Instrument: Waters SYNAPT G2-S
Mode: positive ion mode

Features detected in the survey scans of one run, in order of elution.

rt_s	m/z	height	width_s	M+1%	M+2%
1120	301.285	1.4e2	1	-	-
1120	367.264	1.9e2	1	-	-
1120	274.179	1.4e2	5	-	-
1120	325.215	1.4e2	2	-	-
1121	199.181	1.8e2	3	-	-
1121	442.246	1.6e2	2	-	-
1121	171.149	2.6e2	5	-	-
1122	194.116	1.5e2	1	-	-
1122	205.162	2.0e2	3	-	-
1122	240.232	1.9e2	6	-	-
1122	175.626	1.3e2	3	-	-
1124	477.261	1.3e2	4	-	-
1124	463.248	1.9e2	2	-	-
1124	344.252	1.7e2	3	-	-
1124	301.283	1.4e2	3	-	-
1125	155.974	1.7e2	5	-	-
1125	331.212	2.2e2	1	-	-
1125	183.174	2.0e2	5	-	-
1125	344.914	2.1e2	1	-	-
1125	344.308	1.7e2	2	-	-
1125	157.974	2.3e2	2	-	-
1126	129.102	2.1e2	2	-	-
1126	448.253	2.3e2	2	-	-
1126	342.722	1.4e2	5	-	-
1126	187.127	1.4e2	2	-	-
1127	492.279	1.8e2	4	-	-
1127	279.094	1.8e2	1	-	-
1127	171.112	1.6e2	1	-	-
1128	301.287	1.3e2	1	-	-
1128	513.306	1.5e2	2	-	-
1128	139.123	3.0e2	1	-	-
1129	359.163	1.3e2	2	-	-
1129	347.287	2.1e2	4	-	-
1129	175.626	1.6e2	2	-	-
1129	59.061	1.4e2	1	-	-
1130	301.282	2.0e2	2	-	-
1130	448.254	1.8e2	5	-	-
1130	367.261	1.4e2	2	-	-
1132	256.964	2.3e2	4	-	-
1132	157.977	1.9e2	1	-	-
